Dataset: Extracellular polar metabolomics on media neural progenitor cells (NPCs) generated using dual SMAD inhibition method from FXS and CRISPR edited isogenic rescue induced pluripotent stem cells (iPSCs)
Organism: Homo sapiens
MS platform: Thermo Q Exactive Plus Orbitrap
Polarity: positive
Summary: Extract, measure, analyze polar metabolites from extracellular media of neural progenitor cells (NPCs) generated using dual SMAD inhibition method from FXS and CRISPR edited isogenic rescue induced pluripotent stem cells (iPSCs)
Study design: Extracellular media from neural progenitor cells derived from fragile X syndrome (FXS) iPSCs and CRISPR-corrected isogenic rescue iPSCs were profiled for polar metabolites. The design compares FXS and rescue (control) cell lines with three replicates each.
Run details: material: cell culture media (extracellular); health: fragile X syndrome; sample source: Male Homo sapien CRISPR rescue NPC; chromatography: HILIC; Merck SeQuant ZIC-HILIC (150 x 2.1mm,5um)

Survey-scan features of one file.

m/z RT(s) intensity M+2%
88.076 297 8.1e6 -
112.051 297 1.0e6 -
131.118 298 2.1e6 -
74.097 299 5.5e6 -
113.107 299 4.6e6 -
90.092 299 1.4e6 -
145.133 299 8.9e5 -
126.055 301 1.8e6 -
147.113 301 1.5e6 -
139.098 301 1.5e6 -
115.087 301 1.1e6 -
253.121 301 5.5e5 -
136.062 302 9.9e6 -
88.076 304 7.1e6 -
250.079 305 5.1e5 -
112.051 307 6.9e6 -
115.123 307 5.0e5 -
86.097 309 3.0e6 -
118.086 311 3.1e7 -
122.081 311 1.1e7 -
144.982 311 8.7e6 -
88.076 311 8.3e6 -
170.081 311 7.7e6 -
74.097 311 7.3e6 -
124.087 311 7.1e6 -
171.113 311 6.0e6 -
125.071 311 5.0e6 -
146.980 311 3.9e6 -
220.118 311 2.5e6 -
72.081 311 2.3e6 -
276.195 311 2.1e6 -
104.071 311 2.1e6 -
194.117 311 1.9e6 -
138.102 311 1.8e6 -
130.159 311 1.7e6 -
224.128 311 1.7e6 -
95.061 311 1.5e6 -
100.112 311 1.2e6 -
111.092 311 1.1e6 -
112.087 311 1.1e6 -
139.018 311 1.0e6 -
146.165 311 1.0e6 -
152.070 311 1.0e6 -
129.102 311 9.4e5 -
166.097 311 9.3e5 -
98.072 311 8.9e5 -
247.166 311 8.9e5 -
123.040 311 8.3e5 -
202.180 311 7.9e5 -
222.116 311 7.6e5 -
279.093 311 7.4e5 -
155.154 311 6.6e5 -
97.076 311 6.3e5 -
86.060 311 6.1e5 -
186.123 311 6.0e5 -
117.102 311 5.6e5 -
97.992 311 5.5e5 -
278.247 311 5.4e5 -
101.071 311 5.0e5 -
140.118 312 1.4e6 -
104.118 314 1.4e6 -
127.087 314 1.3e6 -
141.102 314 1.1e6 -
87.092 314 9.1e5 -
105.102 315 5.1e6 -
126.103 315 8.5e5 -
194.102 317 2.1e6 5
132.102 318 7.6e7 -
212.095 319 1.8e7 4
138.102 319 1.6e6 -
194.084 319 1.2e6 -
139.123 319 6.4e5 -
250.093 319 5.8e5 -
86.097 321 3.1e7 -
342.217 321 1.1e6 -
327.205 321 8.7e5 -
343.200 322 4.4e6 -
360.179 322 2.6e6 -
126.055 324 1.1e6 -
235.074 324 9.7e5 -
239.085 324 8.7e5 -
277.061 325 1.5e7 11
515.160 325 3.1e6 18
297.158 325 8.1e5 -
315.017 325 7.9e5 -
450.193 326 1.8e6 -
753.257 326 7.8e5 -
739.282 326 5.6e5 -
500.189 328 8.7e5 -
204.123 329 1.7e6 -
312.194 329 6.5e5 -
239.116 331 8.3e6 -
239.078 331 1.9e6 -
239.133 332 2.7e6 -
99.091 332 1.9e6 -
239.075 332 1.8e6 -
238.985 332 1.7e6 -
239.129 335 2.4e6 -
715.302 336 4.1e7 15
240.104 336 1.1e7 -
79.478 336 1.7e6 -
953.901 336 1.7e6 -
119.300 336 1.3e6 -
481.196 336 1.0e6 -
242.098 336 7.6e5 -
81.976 336 7.1e5 -
239.106 338 2.0e9 4
477.204 338 6.7e8 8
953.400 338 1.3e7 24
370.200 338 4.0e6 -
152.037 338 1.6e6 -
240.913 338 5.0e5 -
86.097 339 1.3e7 -
239.143 341 3.3e6 -
239.122 342 5.4e6 -
239.226 342 1.6e6 -
239.147 342 1.4e6 -
221.095 342 1.3e6 -
237.091 343 5.0e5 -
975.382 346 1.0e6 -
151.061 346 6.6e5 -
133.032 348 6.3e6 4
388.156 348 2.1e6 -
239.140 348 1.9e6 -
239.078 348 1.1e6 -
150.058 349 1.6e7 5
188.070 349 7.5e6 -
284.163 349 6.0e6 -
205.097 349 4.5e6 -
104.053 349 2.1e6 -
130.159 350 7.4e6 -
88.076 350 2.9e6 -
443.195 350 1.7e6 -
280.138 350 5.8e5 -
734.275 350 5.3e5 -
515.160 352 2.5e6 17
90.092 352 7.3e5 -
277.061 353 1.0e7 9
737.284 353 4.5e6 15
198.025 353 1.6e6 15
127.087 353 6.7e5 -
130.159 355 7.6e6 -
343.200 355 5.6e6 5
147.113 355 2.2e6 -
499.186 356 5.7e6 8
360.179 356 3.5e6 4
327.206 356 1.1e6 -
753.253 356 9.4e5 -
297.159 356 7.7e5 -
88.076 358 5.6e6 -
342.216 358 1.8e6 -
262.091 358 6.9e5 -
74.097 359 5.9e6 -
139.050 359 1.4e6 -
126.055 359 8.8e5 -
127.123 359 8.1e5 -
261.087 362 8.4e6 -
104.071 362 1.3e6 -
88.076 363 7.4e6 -
104.118 363 1.5e6 -
72.081 363 1.4e6 -
112.051 363 9.1e5 -
171.113 365 2.7e6 -
74.097 367 6.2e6 -
141.102 367 1.0e6 -
282.119 372 1.0e6 -
144.982 372 7.1e5 -
125.071 373 2.4e6 -
104.071 373 1.4e6 -
109.076 373 5.3e5 -
107.061 375 5.0e5 -
90.092 376 1.3e6 -
74.097 378 6.5e6 -
131.118 378 5.0e6 -
147.113 378 3.5e6 -
104.118 378 2.1e6 -
126.055 378 1.2e6 -
72.081 379 7.7e6 -
124.087 379 3.2e6 -
224.128 379 2.1e6 -
95.061 379 1.2e6 -
115.123 379 9.1e5 -
104.071 380 1.6e6 -
141.102 382 1.3e6 -
125.071 383 2.2e6 -
73.085 383 1.9e6 -
122.081 385 9.3e6 -
118.086 388 8.4e7 -
72.081 388 3.9e7 -
119.090 388 4.9e6 -
171.113 388 3.6e6 -
168.069 388 1.2e6 -
194.084 388 6.0e5 -
129.102 389 2.3e6 -
115.087 389 1.4e6 -
112.087 389 7.1e5 -
154.134 389 6.3e5 -
186.123 389 4.9e5 -
88.076 390 8.6e6 -
105.102 390 7.7e6 -
127.087 390 1.8e6 -
100.112 392 6.2e5 -
117.074 393 2.7e6 -
104.118 393 2.4e6 -
70.066 395 6.9e6 -
113.107 395 6.3e6 -
126.055 395 1.1e6 -
116.066 398 1.1e6 -
293.170 398 7.6e5 -
116.059 398 4.9e5 -
70.066 400 2.1e7 -
72.081 400 3.6e6 -
354.169 400 1.0e6 -
125.071 402 1.6e6 -
116.071 403 3.4e8 -
70.066 403 2.2e7 -
117.074 403 2.0e7 -
91.055 403 1.1e6 -
157.097 403 7.3e5 -
234.077 405 3.7e6 -
250.050 405 3.4e6 9
116.067 406 2.2e6 -
156.042 406 1.4e6 -
95.049 406 5.8e5 -
182.081 408 2.4e7 1
136.076 408 9.0e6 -
165.054 408 7.9e6 -
123.044 408 3.3e6 -
119.049 408 2.2e6 -
147.044 408 2.0e6 -
87.092 409 1.6e6 -
117.068 409 8.4e5 -
171.113 410 3.1e6 -
104.118 410 2.8e6 -
226.045 410 7.3e5 -
118.065 410 5.3e5 -
88.076 412 8.3e6 -
138.102 412 4.3e6 -
127.087 412 1.7e6 -
126.103 412 1.6e6 -
141.102 412 1.2e6 -
139.123 412 8.2e5 -
121.065 412 5.8e5 -
114.103 412 5.1e5 -
125.071 413 1.9e6 -
163.116 417 2.3e6 -
122.081 419 2.3e7 -
113.107 419 6.5e6 -
104.071 419 2.5e6 -
74.097 420 6.8e6 -
115.087 420 1.7e6 -
111.092 420 1.5e6 -
194.117 420 1.5e6 -
145.133 420 1.3e6 -
128.118 420 5.6e5 -
97.076 420 5.4e5 -
85.076 420 5.1e5 -
125.071 422 2.0e6 -
127.087 422 1.5e6 -
162.104 422 1.0e6 -
104.071 423 2.1e6 -
146.117 423 1.5e6 -
162.112 426 2.6e8 1
88.076 426 9.5e6 -
131.118 426 3.2e6 -
123.040 426 9.3e5 -
102.092 426 8.6e5 -
139.018 426 5.4e5 -
104.118 427 2.6e6 -
163.109 427 1.0e6 -
105.102 429 8.6e6 -
72.081 429 2.2e6 -
162.118 429 1.3e6 -
139.123 429 8.8e5 -
146.165 429 7.6e5 -
126.103 430 1.4e6 -
146.117 432 2.0e6 -
129.102 432 1.9e6 -
141.102 432 1.3e6 -
179.126 432 8.8e5 -
113.107 433 5.6e6 -
166.053 435 1.6e6 -
126.055 435 1.1e6 -
139.123 435 9.5e5 -
104.071 437 1.4e6 -
127.087 437 1.0e6 -
136.062 440 9.0e6 -
147.113 440 2.2e6 -
255.100 442 3.7e6 5
276.195 442 7.7e5 -
123.055 443 5.1e6 -
168.077 445 1.4e6 -
212.095 446 3.7e7 5
267.137 450 5.0e6 4
264.107 450 6.6e5 -
178.122 452 7.3e6 -
282.118 456 1.9e6 -
284.133 456 7.4e5 -
252.107 458 6.1e5 -
194.102 459 3.4e6 -
205.068 460 2.1e6 -
72.081 460 1.8e6 -
104.071 462 1.7e6 -
217.061 465 2.7e6 4
126.103 465 1.8e6 -
120.066 466 3.2e7 -
88.076 466 1.1e7 -
102.055 466 8.2e6 -
74.061 466 8.0e6 -
140.118 466 3.8e6 -
131.118 466 2.7e6 -
195.113 466 2.5e6 -
127.087 466 2.1e6 -
156.042 466 1.9e6 -
213.123 466 1.9e6 -
141.102 466 1.6e6 -
231.134 466 1.5e6 -
152.118 466 1.5e6 -
195.080 466 1.4e6 -
212.139 466 1.4e6 -
230.150 466 1.3e6 -
384.088 466 1.3e6 11
177.102 466 1.1e6 -
250.093 466 1.0e6 -
151.086 466 7.5e5 -
144.113 466 6.8e5 -
267.155 466 6.1e5 -
70.066 466 6.0e5 -
97.076 466 5.8e5 -
170.129 466 5.1e5 -
111.075 469 3.6e6 -
156.077 470 1.9e8 -
110.071 470 6.2e7 -
83.061 470 3.3e6 -
93.045 470 2.3e6 -
157.074 470 2.2e6 -
318.129 470 1.3e6 -
252.144 470 8.0e5 -
81.045 470 5.4e5 -
95.061 472 3.1e6 -
90.055 472 1.3e6 -
82.053 472 5.7e5 -
212.103 472 5.1e5 -
88.076 473 1.2e7 -
111.055 473 1.1e7 -
106.086 473 5.8e6 -
220.108 473 2.3e6 -
72.081 473 2.3e6 -
112.087 473 2.3e6 -
202.097 473 1.6e6 -
126.055 473 1.3e6 -
166.097 473 1.2e6 -
238.118 473 1.1e6 -
114.066 473 1.1e6 -
190.097 473 6.3e5 -
274.139 473 5.8e5 -
154.097 473 5.3e5 -
136.087 473 5.2e5 -
134.071 473 5.1e5 -
198.087 473 4.9e5 -
105.102 475 1.1e7 -
74.097 475 5.9e6 -
178.058 475 5.3e6 -
104.118 475 5.0e6 -
87.092 475 2.8e6 -
90.055 477 1.2e7 -
123.055 477 3.4e6 -
291.118 477 1.2e6 -
273.108 477 4.9e5 -
132.077 479 1.6e7 1
203.052 479 2.8e6 -
258.110 479 2.5e6 -
284.079 479 1.3e6 -
281.029 479 8.9e5 -
391.101 479 7.7e5 -
309.129 480 1.0e7 2
200.044 480 9.1e5 -
290.075 480 6.2e5 -
165.051 480 5.6e5 -
84.045 482 1.2e7 -
234.077 482 1.1e7 5
250.051 482 3.9e6 9
140.068 482 1.5e6 -
261.087 482 1.4e6 -
280.186 482 8.2e5 -
280.092 482 6.2e5 -
129.066 483 4.2e6 -
101.071 483 2.3e6 -
126.103 483 1.5e6 -
331.111 485 4.0e6 -
162.076 485 6.9e5 -
169.058 486 1.9e7 -
151.048 486 3.7e6 -
152.032 486 2.0e6 -
86.060 487 2.5e6 -
153.066 487 1.7e6 -
211.107 487 1.2e6 -
185.032 487 1.0e6 -
84.045 489 8.4e7 -
103.087 489 1.1e6 -
